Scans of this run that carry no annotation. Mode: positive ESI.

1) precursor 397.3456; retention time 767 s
1. peak 83.084 / 0.08
2. peak 97.058 / 0.08
3. peak 97.071 / 0.05
4. peak 97.088 / 0.07
5. peak 109.062 / 0.07
6. peak 125.129 / 0.07
7. peak 354.381 / 0.08
8. peak 395.359 / 0.10
9. peak 395.428 / 0.05
10. peak 397.344 / 1.00

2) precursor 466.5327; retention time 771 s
1. peak 85.058 / 0.02
2. peak 123.115 / 0.03
3. peak 212.215 / 0.02
4. peak 283.176 / 0.02
5. peak 327.198 / 0.02
6. peak 341.031 / 0.07
7. peak 464.335 / 0.03
8. peak 464.426 / 0.11
9. peak 464.480 / 0.03
10. peak 466.532 / 1.00

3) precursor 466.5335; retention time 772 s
1. peak 89.058 / 0.04
2. peak 184.992 / 0.03
3. peak 223.030 / 0.03
4. peak 226.036 / 0.03
5. peak 238.159 / 0.03
6. peak 300.062 / 0.03
7. peak 341.029 / 0.04
8. peak 464.362 / 0.04
9. peak 464.419 / 0.25
10. peak 466.538 / 1.00

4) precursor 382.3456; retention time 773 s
1. peak 97.063 / 0.34
2. peak 98.983 / 0.09
3. peak 109.064 / 0.44
4. peak 123.078 / 0.09
5. peak 135.114 / 0.07
6. peak 149.133 / 0.06
7. peak 163.146 / 0.05
8. peak 185.130 / 0.05
9. peak 367.334 / 0.13
10. peak 382.346 / 1.00

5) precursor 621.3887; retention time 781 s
1. peak 153.087 / 0.04
2. peak 167.142 / 0.12
3. peak 181.084 / 0.10
4. peak 209.152 / 0.03
5. peak 273.120 / 0.10
6. peak 385.245 / 0.26
7. peak 386.247 / 0.07
8. peak 565.320 / 0.08
9. peak 619.439 / 0.06
10. peak 621.388 / 1.00

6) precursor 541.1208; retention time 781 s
1. peak 281.046 / 0.05
2. peak 282.275 / 0.07
3. peak 283.280 / 0.07
4. peak 299.057 / 0.04
5. peak 301.056 / 0.04
6. peak 505.108 / 0.04
7. peak 521.133 / 0.05
8. peak 538.542 / 0.07
9. peak 538.591 / 0.06
10. peak 541.120 / 1.00

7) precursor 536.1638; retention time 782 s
1. peak 149.045 / 0.17
2. peak 282.278 / 1.00
3. peak 299.060 / 0.70
4. peak 299.301 / 0.20
5. peak 300.061 / 0.20
6. peak 344.972 / 0.19
7. peak 415.035 / 0.17
8. peak 503.110 / 0.30
9. peak 519.138 / 0.37
10. peak 536.164 / 0.20

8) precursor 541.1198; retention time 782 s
1. peak 282.276 / 0.12
2. peak 283.282 / 0.11
3. peak 299.066 / 0.04
4. peak 300.059 / 0.04
5. peak 301.059 / 0.06
6. peak 505.105 / 0.05
7. peak 538.534 / 0.10
8. peak 538.588 / 0.06
9. peak 539.547 / 0.04
10. peak 541.120 / 1.00

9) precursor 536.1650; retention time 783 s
1. peak 167.055 / 0.18
2. peak 281.050 / 0.23
3. peak 282.277 / 0.66
4. peak 299.060 / 1.00
5. peak 299.304 / 0.19
6. peak 300.060 / 0.20
7. peak 415.038 / 0.31
8. peak 503.105 / 0.33
9. peak 519.138 / 0.18
10. peak 536.167 / 0.31

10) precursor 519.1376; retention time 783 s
1. peak 149.044 / 0.15
2. peak 167.054 / 0.21
3. peak 281.049 / 0.12
4. peak 299.059 / 1.00
5. peak 300.065 / 0.21
6. peak 344.976 / 0.12
7. peak 359.033 / 0.09
8. peak 360.031 / 0.09
9. peak 415.040 / 0.16
10. peak 503.106 / 0.38

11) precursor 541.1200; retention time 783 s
1. peak 282.278 / 0.06
2. peak 283.280 / 0.04
3. peak 299.063 / 0.02
4. peak 301.058 / 0.04
5. peak 505.102 / 0.03
6. peak 521.132 / 0.02
7. peak 538.165 / 0.03
8. peak 538.536 / 0.06
9. peak 538.587 / 0.02
10. peak 541.120 / 1.00

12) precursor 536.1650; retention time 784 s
1. peak 149.043 / 0.32
2. peak 167.053 / 0.18
3. peak 281.050 / 0.32
4. peak 282.278 / 0.91
5. peak 299.060 / 1.00
6. peak 299.302 / 0.18
7. peak 300.062 / 0.20
8. peak 503.106 / 0.20
9. peak 519.135 / 0.19
10. peak 536.167 / 0.24

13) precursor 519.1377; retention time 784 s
1. peak 147.065 / 0.16
2. peak 149.043 / 0.33
3. peak 167.053 / 0.22
4. peak 281.049 / 0.24
5. peak 299.060 / 1.00
6. peak 300.062 / 0.29
7. peak 344.977 / 0.20
8. peak 415.035 / 0.17
9. peak 503.108 / 0.20
10. peak 504.108 / 0.12

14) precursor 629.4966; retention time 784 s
1. peak 177.086 / 1.00
2. peak 207.097 / 0.57
3. peak 208.099 / 0.09
4. peak 253.141 / 0.12
5. peak 283.150 / 0.48
6. peak 329.193 / 0.20
7. peak 359.199 / 0.12
8. peak 521.413 / 0.11
9. peak 597.468 / 0.16
10. peak 598.476 / 0.06

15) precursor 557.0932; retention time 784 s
1. peak 252.266 / 0.16
2. peak 264.268 / 0.44
3. peak 265.267 / 0.07
4. peak 536.508 / 0.36
5. peak 537.506 / 0.06
6. peak 538.505 / 0.06
7. peak 553.470 / 0.07
8. peak 554.471 / 0.16
9. peak 555.456 / 0.07
10. peak 557.092 / 1.00

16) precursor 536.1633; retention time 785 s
1. peak 149.043 / 0.27
2. peak 167.054 / 0.20
3. peak 281.051 / 0.31
4. peak 282.278 / 0.93
5. peak 299.060 / 1.00
6. peak 300.062 / 0.28
7. peak 503.107 / 0.53
8. peak 504.106 / 0.20
9. peak 519.139 / 0.44
10. peak 536.163 / 0.47

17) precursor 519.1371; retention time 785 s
1. peak 149.044 / 0.16
2. peak 167.054 / 0.20
3. peak 281.050 / 0.25
4. peak 299.060 / 1.00
5. peak 300.060 / 0.19
6. peak 301.059 / 0.15
7. peak 344.975 / 0.20
8. peak 415.034 / 0.17
9. peak 503.105 / 0.28
10. peak 504.107 / 0.13

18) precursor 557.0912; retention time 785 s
1. peak 191.144 / 0.04
2. peak 252.263 / 0.08
3. peak 264.266 / 0.25
4. peak 282.286 / 0.05
5. peak 536.507 / 0.29
6. peak 537.516 / 0.12
7. peak 553.821 / 0.04
8. peak 554.482 / 0.12
9. peak 555.482 / 0.04
10. peak 557.095 / 1.00

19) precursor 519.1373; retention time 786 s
1. peak 149.043 / 0.20
2. peak 167.054 / 0.15
3. peak 281.051 / 0.27
4. peak 299.060 / 1.00
5. peak 300.061 / 0.25
6. peak 301.058 / 0.12
7. peak 344.975 / 0.15
8. peak 415.035 / 0.22
9. peak 503.107 / 0.27
10. peak 504.108 / 0.15

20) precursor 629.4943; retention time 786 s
1. peak 177.087 / 1.00
2. peak 178.089 / 0.09
3. peak 207.098 / 0.70
4. peak 208.100 / 0.10
5. peak 253.139 / 0.16
6. peak 283.150 / 0.45
7. peak 329.191 / 0.21
8. peak 359.201 / 0.20
9. peak 521.418 / 0.16
10. peak 597.467 / 0.27

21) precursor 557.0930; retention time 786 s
1. peak 83.090 / 0.03
2. peak 264.266 / 0.09
3. peak 281.247 / 0.06
4. peak 299.254 / 0.03
5. peak 518.483 / 0.04
6. peak 536.504 / 0.06
7. peak 537.511 / 0.07
8. peak 553.469 / 0.03
9. peak 554.488 / 0.04
10. peak 557.093 / 1.00

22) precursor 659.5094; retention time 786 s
1. peak 136.060 / 0.85
2. peak 177.088 / 0.95
3. peak 207.097 / 1.00
4. peak 208.097 / 0.22
5. peak 283.153 / 0.54
6. peak 359.198 / 0.39
7. peak 521.417 / 0.39
8. peak 551.318 / 0.20
9. peak 567.455 / 0.26
10. peak 597.464 / 0.34

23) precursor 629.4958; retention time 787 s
1. peak 177.087 / 1.00
2. peak 207.098 / 0.82
3. peak 253.140 / 0.21
4. peak 283.150 / 0.71
5. peak 284.154 / 0.12
6. peak 329.193 / 0.24
7. peak 359.204 / 0.37
8. peak 521.416 / 0.31
9. peak 597.468 / 0.34
10. peak 598.471 / 0.12

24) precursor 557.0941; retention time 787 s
1. peak 82.066 / 0.02
2. peak 155.109 / 0.02
3. peak 210.161 / 0.03
4. peak 264.265 / 0.04
5. peak 275.854 / 0.02
6. peak 299.254 / 0.05
7. peak 518.486 / 0.03
8. peak 536.503 / 0.07
9. peak 554.559 / 0.04
10. peak 557.092 / 1.00

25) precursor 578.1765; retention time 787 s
1. peak 149.041 / 0.19
2. peak 167.055 / 0.32
3. peak 299.060 / 1.00
4. peak 300.060 / 0.48
5. peak 359.025 / 0.19
6. peak 415.034 / 0.23
7. peak 503.105 / 0.56
8. peak 504.095 / 0.22
9. peak 519.140 / 0.70
10. peak 520.131 / 0.25

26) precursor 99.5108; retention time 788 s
1. peak 79.000 / 0.65
2. peak 88.001 / 1.00
3. peak 97.009 / 0.85
4. peak 98.008 / 0.83

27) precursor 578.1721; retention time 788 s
1. peak 167.055 / 0.34
2. peak 281.052 / 0.24
3. peak 283.032 / 0.27
4. peak 299.061 / 1.00
5. peak 300.060 / 0.33
6. peak 503.111 / 0.65
7. peak 504.116 / 0.22
8. peak 505.104 / 0.30
9. peak 519.140 / 0.82
10. peak 520.133 / 0.54

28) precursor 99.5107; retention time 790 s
1. peak 88.003 / 0.76
2. peak 92.997 / 0.22
3. peak 96.009 / 0.25
4. peak 97.008 / 1.00
5. peak 98.007 / 0.53

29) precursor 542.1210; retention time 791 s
1. peak 282.287 / 0.05
2. peak 283.282 / 0.07
3. peak 284.284 / 0.03
4. peak 299.059 / 0.03
5. peak 301.062 / 0.05
6. peak 302.064 / 0.03
7. peak 506.117 / 0.04
8. peak 539.167 / 0.04
9. peak 539.537 / 0.05
10. peak 542.121 / 1.00

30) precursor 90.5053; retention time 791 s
1. peak 78.978 / 0.04
2. peak 78.995 / 0.09
3. peak 79.994 / 0.07
4. peak 87.001 / 0.05
5. peak 87.925 / 0.04
6. peak 88.002 / 1.00
7. peak 88.050 / 0.04
8. peak 89.002 / 0.19

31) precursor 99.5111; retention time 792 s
1. peak 74.935 / 0.10
2. peak 87.004 / 0.10
3. peak 88.002 / 0.77
4. peak 89.001 / 0.18
5. peak 91.009 / 0.07
6. peak 97.008 / 1.00
7. peak 98.003 / 0.13

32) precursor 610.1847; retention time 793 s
1. peak 167.053 / 0.12
2. peak 239.096 / 0.29
3. peak 266.997 / 0.15
4. peak 281.047 / 0.17
5. peak 285.009 / 0.38
6. peak 299.060 / 0.26
7. peak 355.069 / 1.00
8. peak 356.068 / 0.32
9. peak 418.991 / 0.16
10. peak 610.185 / 0.68

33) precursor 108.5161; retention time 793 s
1. peak 77.996 / 0.57
2. peak 88.002 / 0.92
3. peak 89.012 / 0.52
4. peak 96.012 / 0.32
5. peak 97.010 / 0.33
6. peak 98.012 / 1.00
7. peak 99.947 / 0.33
8. peak 101.012 / 0.45

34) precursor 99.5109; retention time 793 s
1. peak 74.936 / 0.08
2. peak 77.999 / 0.07
3. peak 79.001 / 0.21
4. peak 79.994 / 0.19
5. peak 83.995 / 0.09
6. peak 88.003 / 0.38
7. peak 88.999 / 0.13
8. peak 96.966 / 0.11
9. peak 97.007 / 1.00
10. peak 98.007 / 0.52

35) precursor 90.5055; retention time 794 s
1. peak 77.995 / 0.08
2. peak 78.997 / 0.26
3. peak 80.000 / 0.06
4. peak 83.995 / 0.06
5. peak 87.007 / 0.08
6. peak 88.003 / 1.00
7. peak 88.072 / 0.05
8. peak 89.002 / 0.13

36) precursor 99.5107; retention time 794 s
1. peak 77.997 / 0.10
2. peak 78.996 / 0.19
3. peak 79.996 / 0.10
4. peak 87.002 / 0.41
5. peak 88.003 / 1.00
6. peak 88.997 / 0.18
7. peak 93.998 / 0.09
8. peak 97.007 / 0.68
9. peak 97.097 / 0.12
10. peak 98.005 / 0.48

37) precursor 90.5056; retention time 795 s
1. peak 74.936 / 0.04
2. peak 77.996 / 0.09
3. peak 78.996 / 0.20
4. peak 82.992 / 0.03
5. peak 87.002 / 0.53
6. peak 88.003 / 1.00
7. peak 89.000 / 0.08

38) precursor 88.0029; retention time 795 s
1. peak 77.998 / 0.51
2. peak 86.008 / 0.37
3. peak 88.003 / 1.00

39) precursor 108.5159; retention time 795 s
1. peak 86.002 / 0.16
2. peak 87.002 / 0.42
3. peak 88.006 / 0.13
4. peak 90.903 / 0.21
5. peak 96.008 / 1.00
6. peak 97.008 / 0.12
7. peak 100.010 / 0.16
8. peak 106.021 / 0.13

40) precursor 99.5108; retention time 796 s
1. peak 79.000 / 0.16
2. peak 79.995 / 0.09
3. peak 87.004 / 0.15
4. peak 88.002 / 0.62
5. peak 89.001 / 0.30
6. peak 90.946 / 0.05
7. peak 92.999 / 0.05
8. peak 96.007 / 0.13
9. peak 97.008 / 1.00
10. peak 98.003 / 0.06

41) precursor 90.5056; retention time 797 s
1. peak 77.998 / 0.12
2. peak 78.998 / 0.27
3. peak 83.995 / 0.04
4. peak 86.895 / 0.03
5. peak 87.002 / 1.00
6. peak 88.002 / 0.82
7. peak 89.001 / 0.18

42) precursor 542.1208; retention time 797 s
1. peak 301.059 / 0.17
2. peak 302.058 / 0.12
3. peak 443.262 / 0.08
4. peak 506.095 / 0.14
5. peak 522.122 / 0.09
6. peak 523.124 / 0.08
7. peak 524.139 / 0.08
8. peak 539.168 / 0.09
9. peak 539.528 / 0.08
10. peak 542.123 / 1.00

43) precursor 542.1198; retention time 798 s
1. peak 284.041 / 0.08
2. peak 300.063 / 0.14
3. peak 300.299 / 0.12
4. peak 301.058 / 0.19
5. peak 302.056 / 0.12
6. peak 506.108 / 0.19
7. peak 522.136 / 0.10
8. peak 539.159 / 0.13
9. peak 539.544 / 0.10
10. peak 542.121 / 1.00

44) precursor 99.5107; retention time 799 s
1. peak 77.998 / 0.06
2. peak 78.997 / 0.18
3. peak 79.995 / 0.07
4. peak 87.003 / 0.54
5. peak 88.003 / 0.58
6. peak 89.000 / 0.38
7. peak 91.001 / 0.08
8. peak 96.008 / 0.56
9. peak 97.007 / 1.00
10. peak 98.006 / 0.32

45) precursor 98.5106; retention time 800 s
1. peak 77.996 / 0.22
2. peak 78.999 / 0.13
3. peak 79.018 / 0.17
4. peak 86.008 / 0.19
5. peak 87.003 / 0.74
6. peak 88.001 / 1.00
7. peak 88.950 / 0.19
8. peak 89.963 / 0.10
9. peak 96.009 / 0.73
10. peak 97.008 / 0.58

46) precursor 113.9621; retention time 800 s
1. peak 89.998 / 0.02
2. peak 90.945 / 0.24
3. peak 92.947 / 0.03
4. peak 100.922 / 0.01
5. peak 100.943 / 0.05
6. peak 102.005 / 0.02
7. peak 107.962 / 0.02
8. peak 109.957 / 0.01
9. peak 111.015 / 0.02
10. peak 113.962 / 1.00

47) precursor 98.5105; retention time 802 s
1. peak 76.931 / 0.07
2. peak 77.997 / 0.36
3. peak 79.993 / 0.07
4. peak 87.003 / 1.00
5. peak 88.002 / 0.06
6. peak 90.949 / 0.11
7. peak 96.008 / 0.80
8. peak 97.009 / 0.20

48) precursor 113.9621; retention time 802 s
1. peak 90.946 / 0.28
2. peak 100.005 / 0.01
3. peak 100.941 / 0.15
4. peak 108.013 / 0.01
5. peak 108.957 / 0.03
6. peak 113.962 / 1.00

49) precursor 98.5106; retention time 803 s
1. peak 77.998 / 0.26
2. peak 86.009 / 0.06
3. peak 87.003 / 1.00
4. peak 88.002 / 0.06
5. peak 95.009 / 0.07
6. peak 96.007 / 0.64
7. peak 97.009 / 0.07

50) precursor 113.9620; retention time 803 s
1. peak 90.002 / 0.01
2. peak 90.946 / 0.30
3. peak 91.947 / 0.01
4. peak 100.941 / 0.08
5. peak 108.956 / 0.03
6. peak 113.962 / 1.00

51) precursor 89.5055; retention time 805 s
1. peak 77.998 / 0.13
2. peak 86.004 / 0.10
3. peak 87.003 / 1.00

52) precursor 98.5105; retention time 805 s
1. peak 77.997 / 0.26
2. peak 82.996 / 0.05
3. peak 86.002 / 0.03
4. peak 87.003 / 1.00
5. peak 88.004 / 0.05
6. peak 95.010 / 0.06
7. peak 96.007 / 0.71
8. peak 97.007 / 0.10

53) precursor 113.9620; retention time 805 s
1. peak 89.999 / 0.01
2. peak 90.946 / 0.29
3. peak 100.940 / 0.07
4. peak 108.956 / 0.05
5. peak 113.962 / 1.00

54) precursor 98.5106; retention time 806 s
1. peak 76.996 / 0.04
2. peak 77.998 / 0.20
3. peak 86.003 / 0.05
4. peak 87.003 / 1.00
5. peak 88.002 / 0.06
6. peak 90.942 / 0.06
7. peak 95.013 / 0.04
8. peak 96.007 / 0.59
9. peak 97.003 / 0.07

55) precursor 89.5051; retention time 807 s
1. peak 77.997 / 0.20
2. peak 82.995 / 0.05
3. peak 86.005 / 0.11
4. peak 87.003 / 1.00

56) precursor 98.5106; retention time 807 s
1. peak 77.997 / 0.09
2. peak 87.003 / 1.00
3. peak 88.002 / 0.09
4. peak 96.008 / 0.73
5. peak 97.008 / 0.06

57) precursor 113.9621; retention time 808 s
1. peak 90.946 / 0.33
2. peak 91.001 / 0.01
3. peak 99.945 / 0.01
4. peak 100.942 / 0.08
5. peak 108.958 / 0.04
6. peak 113.961 / 1.00

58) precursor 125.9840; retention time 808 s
1. peak 83.028 / 0.04
2. peak 84.957 / 1.00
3. peak 90.948 / 0.08
4. peak 99.946 / 0.07
5. peak 102.967 / 0.15
6. peak 115.939 / 0.25
7. peak 116.971 / 0.10
8. peak 117.971 / 0.05
9. peak 118.964 / 0.06
10. peak 125.981 / 0.10

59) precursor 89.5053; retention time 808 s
1. peak 77.999 / 0.15
2. peak 82.994 / 0.06
3. peak 86.003 / 0.07
4. peak 87.002 / 1.00

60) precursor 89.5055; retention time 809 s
1. peak 74.994 / 0.04
2. peak 77.997 / 0.31
3. peak 79.016 / 0.04
4. peak 82.996 / 0.05
5. peak 87.003 / 1.00
6. peak 88.002 / 0.04

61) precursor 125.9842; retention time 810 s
1. peak 79.053 / 0.06
2. peak 84.958 / 1.00
3. peak 90.948 / 0.06
4. peak 98.048 / 0.07
5. peak 102.946 / 0.06
6. peak 102.969 / 0.14
7. peak 115.942 / 0.08
8. peak 115.979 / 0.06
9. peak 117.929 / 0.06
10. peak 125.984 / 0.06

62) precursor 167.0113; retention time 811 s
1. peak 84.958 / 0.79
2. peak 102.968 / 0.29
3. peak 112.083 / 0.09
4. peak 114.005 / 0.11
5. peak 125.985 / 1.00
6. peak 126.991 / 0.12
7. peak 143.844 / 0.08
8. peak 143.954 / 0.10
9. peak 143.994 / 0.69
10. peak 162.002 / 0.22

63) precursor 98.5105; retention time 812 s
1. peak 79.096 / 0.11
2. peak 86.979 / 0.13
3. peak 87.002 / 1.00
4. peak 88.003 / 0.04
5. peak 90.948 / 0.04
6. peak 96.006 / 0.49
7. peak 96.994 / 0.07

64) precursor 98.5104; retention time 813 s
1. peak 77.997 / 0.08
2. peak 86.002 / 0.08
3. peak 87.003 / 1.00
4. peak 88.004 / 0.08
5. peak 89.003 / 0.22
6. peak 95.014 / 0.11
7. peak 96.009 / 0.09
8. peak 97.001 / 0.08

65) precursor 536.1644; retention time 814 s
1. peak 149.044 / 0.33
2. peak 167.052 / 0.20
3. peak 281.051 / 0.32
4. peak 299.058 / 1.00
5. peak 503.101 / 0.57
6. peak 504.107 / 0.33
7. peak 505.105 / 0.24
8. peak 519.139 / 0.43
9. peak 520.145 / 0.20
10. peak 536.164 / 0.68

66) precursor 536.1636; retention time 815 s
1. peak 149.042 / 0.12
2. peak 281.051 / 0.20
3. peak 299.061 / 1.00
4. peak 300.065 / 0.20
5. peak 503.105 / 0.48
6. peak 504.100 / 0.21
7. peak 505.107 / 0.30
8. peak 519.134 / 0.32
9. peak 520.141 / 0.13
10. peak 536.165 / 0.51

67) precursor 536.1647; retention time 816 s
1. peak 281.051 / 0.37
2. peak 299.060 / 1.00
3. peak 301.057 / 0.19
4. peak 344.976 / 0.20
5. peak 503.106 / 0.47
6. peak 504.105 / 0.19
7. peak 519.137 / 0.42
8. peak 520.135 / 0.17
9. peak 521.138 / 0.19
10. peak 536.165 / 0.50

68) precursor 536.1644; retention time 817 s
1. peak 149.045 / 0.27
2. peak 281.053 / 0.26
3. peak 299.062 / 1.00
4. peak 300.060 / 0.43
5. peak 415.035 / 0.16
6. peak 503.107 / 0.52
7. peak 504.107 / 0.21
8. peak 519.138 / 0.55
9. peak 521.136 / 0.17
10. peak 536.166 / 0.62

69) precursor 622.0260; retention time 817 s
1. peak 212.891 / 0.10
2. peak 223.023 / 0.21
3. peak 248.918 / 0.10
4. peak 272.924 / 0.15
5. peak 336.952 / 0.10
6. peak 393.969 / 0.10
7. peak 488.401 / 0.15
8. peak 540.009 / 0.21
9. peak 548.251 / 0.11
10. peak 622.029 / 1.00

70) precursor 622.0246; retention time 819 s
1. peak 157.048 / 0.08
2. peak 162.059 / 0.06
3. peak 267.937 / 0.07
4. peak 287.941 / 0.06
5. peak 313.948 / 0.08
6. peak 414.975 / 0.08
7. peak 540.006 / 0.19
8. peak 548.867 / 0.08
9. peak 560.718 / 0.07
10. peak 622.030 / 1.00

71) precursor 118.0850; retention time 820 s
1. peak 76.932 / 0.16
2. peak 90.947 / 0.15
3. peak 112.979 / 0.09
4. peak 118.085 / 1.00

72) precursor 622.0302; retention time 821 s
1. peak 227.929 / 0.10
2. peak 247.920 / 0.06
3. peak 254.916 / 0.07
4. peak 267.938 / 0.10
5. peak 273.024 / 0.06
6. peak 329.949 / 0.08
7. peak 393.973 / 0.07
8. peak 540.005 / 0.15
9. peak 543.672 / 0.10
10. peak 622.033 / 1.00

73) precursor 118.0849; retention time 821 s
1. peak 116.013 / 0.10
2. peak 118.084 / 1.00

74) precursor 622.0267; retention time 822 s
1. peak 147.077 / 0.08
2. peak 182.977 / 0.09
3. peak 254.929 / 0.06
4. peak 287.948 / 0.07
5. peak 415.968 / 0.07
6. peak 477.993 / 0.11
7. peak 520.673 / 0.07
8. peak 540.006 / 0.21
9. peak 558.030 / 0.07
10. peak 622.026 / 1.00

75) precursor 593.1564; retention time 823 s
1. peak 167.059 / 0.27
2. peak 221.079 / 0.19
3. peak 268.993 / 0.25
4. peak 281.047 / 0.20
5. peak 285.010 / 0.54
6. peak 299.059 / 0.41
7. peak 355.069 / 1.00
8. peak 356.068 / 0.49
9. peak 357.075 / 0.18
10. peak 418.990 / 0.18

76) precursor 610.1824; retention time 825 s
1. peak 147.064 / 0.12
2. peak 149.042 / 0.10
3. peak 221.082 / 0.14
4. peak 239.095 / 0.24
5. peak 285.009 / 0.22
6. peak 299.062 / 0.20
7. peak 355.068 / 0.68
8. peak 356.065 / 0.18
9. peak 357.063 / 0.13
10. peak 610.183 / 1.00

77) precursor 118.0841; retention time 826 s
1. peak 102.014 / 0.07
2. peak 113.967 / 0.09
3. peak 118.087 / 1.00

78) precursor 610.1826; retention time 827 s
1. peak 149.044 / 0.15
2. peak 221.082 / 0.14
3. peak 239.093 / 0.18
4. peak 281.053 / 0.13
5. peak 285.005 / 0.13
6. peak 299.061 / 0.21
7. peak 355.069 / 0.94
8. peak 356.072 / 0.26
9. peak 357.068 / 0.19
10. peak 610.184 / 1.00

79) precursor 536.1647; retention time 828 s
1. peak 149.043 / 0.35
2. peak 281.047 / 0.41
3. peak 299.060 / 1.00
4. peak 344.973 / 0.34
5. peak 415.037 / 0.27
6. peak 503.107 / 0.68
7. peak 505.113 / 0.23
8. peak 519.140 / 0.68
9. peak 521.142 / 0.25
10. peak 536.157 / 0.74

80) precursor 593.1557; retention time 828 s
1. peak 149.043 / 0.22
2. peak 239.091 / 0.45
3. peak 266.987 / 0.21
4. peak 285.008 / 0.38
5. peak 299.057 / 0.57
6. peak 325.932 / 0.27
7. peak 355.069 / 1.00
8. peak 356.056 / 0.35
9. peak 357.070 / 0.21
10. peak 373.076 / 0.27

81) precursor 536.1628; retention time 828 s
1. peak 149.044 / 0.51
2. peak 223.067 / 0.29
3. peak 281.049 / 0.33
4. peak 299.061 / 1.00
5. peak 344.976 / 0.39
6. peak 503.100 / 0.59
7. peak 504.103 / 0.49
8. peak 505.104 / 0.30
9. peak 519.136 / 0.52
10. peak 536.159 / 0.94

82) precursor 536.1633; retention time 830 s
1. peak 149.046 / 0.35
2. peak 223.065 / 0.22
3. peak 281.050 / 0.32
4. peak 299.062 / 1.00
5. peak 300.062 / 0.33
6. peak 415.042 / 0.32
7. peak 503.113 / 0.98
8. peak 519.139 / 0.49
9. peak 520.141 / 0.28
10. peak 536.160 / 0.37

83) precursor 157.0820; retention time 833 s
1. peak 106.991 / 0.08
2. peak 110.099 / 0.07
3. peak 111.080 / 0.11
4. peak 115.963 / 0.10
5. peak 128.950 / 0.16
6. peak 133.064 / 0.12
7. peak 139.073 / 0.19
8. peak 146.955 / 0.07
9. peak 153.949 / 0.06
10. peak 157.082 / 1.00

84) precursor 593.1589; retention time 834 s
1. peak 149.042 / 0.14
2. peak 239.094 / 0.25
3. peak 266.994 / 0.17
4. peak 285.006 / 0.59
5. peak 299.057 / 0.32
6. peak 355.070 / 1.00
7. peak 356.068 / 0.24
8. peak 400.986 / 0.16
9. peak 515.859 / 0.14
10. peak 577.118 / 0.17

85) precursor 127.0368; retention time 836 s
1. peak 99.043 / 0.12
2. peak 108.042 / 0.11
3. peak 109.031 / 0.10
4. peak 114.043 / 0.12
5. peak 117.004 / 0.09
6. peak 127.037 / 1.00

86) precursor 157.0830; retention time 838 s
1. peak 106.975 / 0.07
2. peak 107.993 / 0.11
3. peak 111.079 / 0.11
4. peak 133.064 / 0.20
5. peak 135.941 / 0.19
6. peak 139.074 / 0.15
7. peak 140.072 / 0.07
8. peak 146.961 / 0.19
9. peak 147.950 / 0.07
10. peak 157.081 / 1.00

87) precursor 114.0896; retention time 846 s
1. peak 90.943 / 0.05
2. peak 104.012 / 0.06
3. peak 114.090 / 1.00

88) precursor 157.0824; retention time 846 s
1. peak 79.020 / 0.11
2. peak 106.985 / 0.07
3. peak 111.081 / 0.13
4. peak 117.948 / 0.08
5. peak 126.953 / 0.07
6. peak 128.949 / 0.10
7. peak 139.076 / 0.15
8. peak 144.978 / 0.07
9. peak 153.952 / 0.09
10. peak 157.083 / 1.00

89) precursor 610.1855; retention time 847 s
1. peak 147.062 / 0.17
2. peak 239.095 / 0.48
3. peak 266.996 / 0.32
4. peak 285.007 / 0.42
5. peak 299.059 / 0.72
6. peak 355.071 / 0.84
7. peak 356.074 / 0.31
8. peak 400.971 / 0.17
9. peak 577.123 / 0.40
10. peak 610.186 / 1.00

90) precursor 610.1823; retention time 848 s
1. peak 221.080 / 0.17
2. peak 239.095 / 0.52
3. peak 285.013 / 0.33
4. peak 299.062 / 0.28
5. peak 300.059 / 0.15
6. peak 355.070 / 0.52
7. peak 356.066 / 0.24
8. peak 415.031 / 0.17
9. peak 418.992 / 0.13
10. peak 610.183 / 1.00

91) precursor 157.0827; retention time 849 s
1. peak 97.990 / 0.15
2. peak 106.990 / 0.19
3. peak 126.949 / 0.10
4. peak 128.950 / 0.11
5. peak 133.065 / 0.14
6. peak 133.976 / 0.07
7. peak 139.073 / 0.22
8. peak 146.959 / 0.08
9. peak 146.973 / 0.08
10. peak 157.081 / 1.00

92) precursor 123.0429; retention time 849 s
1. peak 79.049 / 0.11
2. peak 96.995 / 0.10
3. peak 105.032 / 0.07
4. peak 123.045 / 1.00

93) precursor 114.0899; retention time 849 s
1. peak 113.962 / 0.47
2. peak 114.089 / 1.00

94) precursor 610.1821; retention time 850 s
1. peak 221.084 / 0.15
2. peak 239.094 / 0.20
3. peak 281.045 / 0.13
4. peak 285.006 / 0.40
5. peak 299.057 / 0.17
6. peak 355.069 / 0.87
7. peak 356.077 / 0.26
8. peak 400.978 / 0.18
9. peak 577.129 / 0.15
10. peak 610.182 / 1.00

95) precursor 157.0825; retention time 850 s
1. peak 84.090 / 0.07
2. peak 106.991 / 0.07
3. peak 111.076 / 0.12
4. peak 113.061 / 0.08
5. peak 116.000 / 0.08
6. peak 128.949 / 0.22
7. peak 133.070 / 0.18
8. peak 139.076 / 0.21
9. peak 146.958 / 0.10
10. peak 157.082 / 1.00

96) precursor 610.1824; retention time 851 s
1. peak 239.091 / 0.22
2. peak 266.993 / 0.16
3. peak 285.009 / 0.24
4. peak 299.062 / 0.30
5. peak 300.062 / 0.15
6. peak 355.071 / 0.79
7. peak 356.069 / 0.35
8. peak 357.060 / 0.15
9. peak 371.095 / 0.15
10. peak 610.182 / 1.00

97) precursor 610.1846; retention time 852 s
1. peak 239.097 / 0.39
2. peak 267.002 / 0.21
3. peak 268.983 / 0.17
4. peak 285.008 / 0.59
5. peak 299.055 / 0.30
6. peak 344.975 / 0.18
7. peak 355.069 / 0.93
8. peak 356.070 / 0.18
9. peak 357.066 / 0.36
10. peak 610.188 / 1.00

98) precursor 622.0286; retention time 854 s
1. peak 188.868 / 0.07
2. peak 226.128 / 0.08
3. peak 270.001 / 0.08
4. peak 332.963 / 0.07
5. peak 378.402 / 0.09
6. peak 457.978 / 0.07
7. peak 531.570 / 0.07
8. peak 539.998 / 0.21
9. peak 551.923 / 0.06
10. peak 622.026 / 1.00

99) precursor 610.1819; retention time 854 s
1. peak 149.042 / 0.37
2. peak 221.085 / 0.33
3. peak 266.995 / 0.31
4. peak 281.043 / 0.29
5. peak 285.008 / 0.62
6. peak 299.064 / 0.38
7. peak 300.064 / 0.32
8. peak 355.070 / 1.00
9. peak 356.060 / 0.32
10. peak 610.183 / 0.61

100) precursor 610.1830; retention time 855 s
1. peak 239.095 / 0.33
2. peak 285.010 / 0.31
3. peak 286.010 / 0.19
4. peak 299.062 / 0.43
5. peak 300.052 / 0.21
6. peak 303.020 / 0.17
7. peak 355.069 / 0.77
8. peak 356.067 / 0.52
9. peak 415.035 / 0.18
10. peak 610.182 / 1.00

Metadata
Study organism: Sediment community
MS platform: maXis
Material: sediment extract
Method: maXis
Extract: ethyl acetate
Dataset: Standards and Controls Relating to Belizean Sediment Metabolome Analysis
